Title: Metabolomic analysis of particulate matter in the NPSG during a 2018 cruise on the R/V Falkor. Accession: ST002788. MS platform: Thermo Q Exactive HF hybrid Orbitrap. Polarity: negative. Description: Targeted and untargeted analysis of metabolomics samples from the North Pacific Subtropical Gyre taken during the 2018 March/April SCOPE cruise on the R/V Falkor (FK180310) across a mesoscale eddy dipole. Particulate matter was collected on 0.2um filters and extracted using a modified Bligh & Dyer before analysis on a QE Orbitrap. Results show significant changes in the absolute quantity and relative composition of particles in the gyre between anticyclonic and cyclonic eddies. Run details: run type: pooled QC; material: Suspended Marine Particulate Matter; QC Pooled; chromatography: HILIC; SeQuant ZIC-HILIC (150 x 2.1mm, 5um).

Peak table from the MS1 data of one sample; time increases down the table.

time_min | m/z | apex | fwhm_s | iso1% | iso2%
11.23 | 80.011 | 7.4e4 | 11 | - | -
11.24 | 60.870 | 5.1e5 | 37 | - | -
11.24 | 177.040 | 1.9e5 | 24 | - | -
11.24 | 171.138 | 1.3e5 | 23 | - | -
11.26 | 60.957 | 2.4e5 | 17 | - | -
11.26 | 89.023 | 1.2e5 | 12 | - | -
11.29 | 146.071 | 1.3e5 | 4 | - | -
11.29 | 90.009 | 1.3e5 | 9 | - | -
11.29 | 94.913 | 1.1e5 | 14 | - | -
11.29 | 256.236 | 8.2e4 | 5 | - | -
11.30 | 135.982 | 1.4e5 | 29 | - | -
11.30 | 158.007 | 8.7e4 | 8 | - | -
11.32 | 148.961 | 4.8e5 | 166 | - | -
11.32 | 201.077 | 1.3e5 | 12 | - | -
11.32 | 157.015 | 8.0e4 | 4 | - | -
11.32 | 117.003 | 7.5e4 | 5 | - | -
11.33 | 68.013 | 4.0e5 | 5 | - | -
11.33 | 82.029 | 3.0e5 | 5 | - | -
11.33 | 103.998 | 1.4e5 | 22 | - | -
11.33 | 198.078 | 7.7e4 | 5 | - | -
11.36 | 61.010 | 1.5e5 | 9 | - | -
11.38 | 116.933 | 1.9e5 | 86 | - | -
11.38 | 256.947 | 1.4e5 | 35 | - | -
11.39 | 333.156 | 1.1e5 | 27 | - | -
11.39 | 103.039 | 9.3e4 | 14 | - | -
11.41 | 73.028 | 3.7e5 | 41 | - | -
11.42 | 127.039 | 1.8e5 | 14 | - | -
11.42 | 187.097 | 9.8e4 | 10 | - | -
11.44 | 348.870 | 5.2e5 | 10 | - | -
11.44 | 132.867 | 4.0e5 | 6 | - | -
11.44 | 140.965 | 3.9e5 | 173 | - | -
11.44 | 77.053 | 2.1e5 | 14 | - | -
11.44 | 61.036 | 2.1e5 | 8 | - | -
11.44 | 60.974 | 1.4e5 | 21 | - | -
11.44 | 217.108 | 1.1e5 | 9 | - | -
11.44 | 136.076 | 7.3e4 | 5 | - | -
11.47 | 60.967 | 5.6e5 | 11 | - | -
11.49 | 61.017 | 4.4e5 | 10 | - | -
11.49 | 199.170 | 3.2e5 | 45 | - | -
11.49 | 174.940 | 8.2e4 | 16 | - | -
11.53 | 91.021 | 2.3e5 | 63 | - | -
11.53 | 271.119 | 9.3e4 | 7 | - | -
11.56 | 130.040 | 3.1e5 | 5 | - | -
11.56 | 125.899 | 2.3e5 | 16 | - | -
11.58 | 162.066 | 1.5e5 | 10 | - | -
11.58 | 147.067 | 1.4e5 | 8 | - | -
11.58 | 97.065 | 1.2e5 | 56 | - | -
11.58 | 93.008 | 1.0e5 | 8 | - | -
11.58 | 114.018 | 8.7e4 | 9 | - | -
11.58 | 245.103 | 8.4e4 | 10 | - | -
11.59 | 255.233 | 3.6e5 | 194 | - | -
11.61 | 123.901 | 5.5e5 | 178 | - | -
11.61 | 171.015 | 3.8e5 | 11 | - | -
11.62 | 145.013 | 8.7e4 | 9 | - | -
11.65 | 61.036 | 1.8e5 | 25 | - | -
11.67 | 60.957 | 2.9e5 | 25 | - | -
11.68 | 61.010 | 1.3e5 | 8 | - | -
11.68 | 421.076 | 9.7e4 | 6 | - | -
11.68 | 134.071 | 6.7e4 | 7 | - | -
11.70 | 256.947 | 1.4e5 | 5 | - | -
11.71 | 155.999 | 2.8e5 | 157 | - | -
11.71 | 333.155 | 9.2e4 | 9 | - | -
11.71 | 171.138 | 9.0e4 | 9 | - | -
11.73 | 157.997 | 7.3e4 | 7 | - | -
11.74 | 60.869 | 5.8e5 | 9 | - | -
11.74 | 131.035 | 2.0e5 | 6 | - | -
11.74 | 103.039 | 1.1e5 | 10 | - | -
11.76 | 187.097 | 1.3e5 | 17 | - | -
11.76 | 149.962 | 6.2e4 | 11 | - | -
11.77 | 60.967 | 4.8e5 | 11 | - | -
11.77 | 127.896 | 9.8e4 | 11 | - | -
11.79 | 129.091 | 1.6e5 | 51 | - | -
11.79 | 219.087 | 9.5e4 | 16 | - | -
11.79 | 135.982 | 8.5e4 | 15 | - | -
11.80 | 120.056 | 5.5e5 | 4 | - | -
11.80 | 130.040 | 5.5e5 | 4 | - | -
11.80 | 118.040 | 5.3e5 | 4 | - | -
11.80 | 105.045 | 5.0e5 | 5 | - | -
11.80 | 171.067 | 4.7e5 | 4 | - | -
11.80 | 121.051 | 4.5e5 | 14 | - | -
11.80 | 157.051 | 4.3e5 | 5 | - | -
11.80 | 134.035 | 4.0e5 | 4 | - | -
11.80 | 163.062 | 3.8e5 | 5 | - | -
11.80 | 122.035 | 3.7e5 | 5 | - | -
11.80 | 159.067 | 3.6e5 | 4 | - | -
11.80 | 90.009 | 3.3e5 | 8 | - | -
11.80 | 150.066 | 3.1e5 | 4 | - | -
11.80 | 133.051 | 3.0e5 | 4 | - | -
11.80 | 162.066 | 2.7e5 | 5 | - | -
11.80 | 147.067 | 2.5e5 | 6 | - | -
11.80 | 144.056 | 2.4e5 | 5 | - | -
11.80 | 119.024 | 2.4e5 | 6 | - | -
11.80 | 198.078 | 2.3e5 | 7 | - | -
11.80 | 173.082 | 2.1e5 | 8 | - | -
11.80 | 177.077 | 2.0e5 | 17 | - | -
11.80 | 93.008 | 1.9e5 | 5 | - | -
11.80 | 187.062 | 1.9e5 | 25 | - | -
11.80 | 201.077 | 1.6e5 | 19 | - | -
11.80 | 124.051 | 1.3e5 | 32 | - | -
11.80 | 137.035 | 1.2e5 | 12 | - | -
11.80 | 103.998 | 9.2e4 | 15 | - | -
11.80 | 133.013 | 6.5e4 | 11 | - | -
11.80 | 151.039 | 6.2e4 | 9 | - | -
11.82 | 148.051 | 3.9e5 | 6 | - | -
11.82 | 100.984 | 2.0e5 | 53 | - | -
11.82 | 60.974 | 1.4e5 | 26 | - | -
11.83 | 249.970 | 1.7e5 | 60 | - | -
11.83 | 213.149 | 1.2e5 | 20 | - | -
11.83 | 171.102 | 1.0e5 | 8 | - | -
11.83 | 179.056 | 8.6e4 | 5 | - | -
11.85 | 214.070 | 5.3e5 | 216 | - | -
11.85 | 80.011 | 1.1e5 | 10 | - | -
11.85 | 96.910 | 8.6e4 | 15 | - | -
11.85 | 94.913 | 8.6e4 | 13 | - | -
11.86 | 61.027 | 2.7e5 | 37 | - | -
11.88 | 132.867 | 1.0e5 | 15 | - | -
11.88 | 189.040 | 6.5e4 | 11 | - | -
11.89 | 219.175 | 3.9e5 | 197 | 19 | -
11.89 | 311.898 | 1.0e5 | 5 | - | -
11.89 | 150.959 | 6.4e4 | 8 | - | -
11.93 | 68.013 | 3.7e5 | 5 | - | -
11.93 | 111.055 | 1.4e5 | 23 | - | -
11.97 | 192.972 | 2.7e5 | 146 | - | -
11.97 | 61.010 | 1.2e5 | 21 | - | -
11.97 | 171.138 | 8.8e4 | 13 | - | -
11.99 | 147.029 | 3.0e5 | 8 | - | -
11.99 | 173.008 | 2.1e5 | 23 | - | -
11.99 | 60.973 | 1.4e5 | 23 | - | -
11.99 | 128.034 | 9.3e4 | 5 | - | -
12.00 | 157.051 | 1.9e5 | 9 | - | -
12.00 | 108.019 | 1.5e5 | 13 | - | -
12.00 | 189.077 | 8.6e4 | 5 | - | -
12.00 | 97.039 | 7.5e4 | 7 | - | -
12.03 | 65.013 | 3.9e5 | 8 | - | -
12.03 | 165.019 | 3.8e5 | 16 | - | -
12.03 | 122.035 | 2.0e5 | 10 | - | -
12.03 | 110.035 | 1.8e5 | 16 | - | -
12.03 | 138.066 | 1.6e5 | 15 | - | -
12.03 | 94.956 | 1.6e5 | 38 | - | -
12.03 | 84.008 | 1.1e5 | 24 | - | -
12.03 | 233.103 | 1.0e5 | 15 | - | -
12.03 | 94.913 | 1.0e5 | 12 | - | -
12.05 | 256.236 | 1.1e5 | 23 | - | -
12.06 | 115.003 | 7.9e4 | 18 | - | -
12.08 | 337.906 | 5.5e5 | 336 | - | -
12.08 | 213.073 | 1.1e5 | 48 | - | -
12.08 | 157.015 | 1.1e5 | 33 | - | -
12.08 | 113.060 | 9.0e4 | 12 | - | -
12.08 | 317.161 | 8.6e4 | 10 | - | -
12.09 | 93.033 | 2.5e5 | 52 | - | -
12.09 | 89.023 | 1.2e5 | 20 | - | -
12.11 | 289.129 | 1.5e5 | 46 | - | -
12.11 | 118.040 | 1.1e5 | 4 | - | -
12.14 | 133.013 | 4.1e5 | 14 | - | -
12.14 | 339.904 | 2.6e5 | 71 | - | -
12.15 | 60.870 | 5.2e5 | 25 | - | -
12.15 | 208.949 | 5.9e4 | 6 | - | -
12.18 | 256.947 | 1.3e5 | 38 | - | -
12.18 | 128.034 | 9.1e4 | 9 | - | -
12.18 | 174.940 | 8.1e4 | 11 | - | -
12.18 | 233.103 | 7.9e4 | 12 | - | -
12.20 | 60.957 | 2.7e5 | 48 | - | -
12.20 | 61.036 | 1.9e5 | 15 | - | -
12.21 | 60.967 | 5.9e5 | 8 | - | -
12.21 | 61.017 | 5.1e5 | 9 | - | -
12.23 | 61.009 | 1.7e5 | 15 | - | -
12.23 | 60.974 | 1.6e5 | 31 | - | -
12.23 | 213.149 | 1.3e5 | 30 | - | -
12.23 | 113.060 | 7.2e4 | 8 | - | -
12.24 | 61.010 | 1.5e5 | 38 | - | -
12.24 | 89.023 | 7.6e4 | 5 | - | -
12.26 | 227.307 | 1.9e5 | 23 | - | -
12.26 | 255.923 | 1.3e5 | 9 | - | -
12.26 | 132.867 | 1.2e5 | 16 | - | -
12.26 | 231.087 | 1.1e5 | 14 | - | -
12.27 | 136.076 | 1.1e5 | 12 | - | -
12.27 | 74.024 | 1.0e5 | 9 | - | -
12.30 | 131.035 | 3.2e5 | 9 | - | -
12.30 | 162.067 | 2.0e5 | 15 | - | -
12.30 | 172.062 | 1.1e5 | 10 | - | -
12.30 | 146.071 | 8.5e4 | 10 | - | -
12.32 | 190.974 | 6.0e5 | 194 | - | -
12.32 | 145.051 | 4.7e5 | 7 | - | -
12.32 | 147.067 | 1.0e5 | 18 | - | -
12.32 | 171.102 | 8.5e4 | 22 | - | -
12.33 | 103.998 | 6.6e4 | 10 | - | -
12.35 | 206.952 | 2.3e5 | 36 | - | -
12.37 | 65.013 | 6.0e5 | 5 | - | -
12.37 | 92.024 | 5.4e5 | 6 | - | -
12.37 | 136.051 | 3.7e5 | 6 | - | -
12.37 | 110.035 | 2.9e5 | 17 | - | -
12.37 | 157.051 | 2.5e5 | 8 | - | -
12.37 | 124.051 | 2.4e5 | 6 | - | -
12.37 | 133.051 | 2.3e5 | 10 | - | -
12.37 | 95.024 | 2.1e5 | 13 | - | -
12.37 | 175.062 | 2.0e5 | 15 | - | -
12.37 | 125.035 | 1.8e5 | 9 | - | -
12.37 | 111.055 | 1.8e5 | 9 | - | -
12.37 | 137.035 | 1.5e5 | 8 | - | -
12.37 | 189.077 | 1.4e5 | 24 | - | -
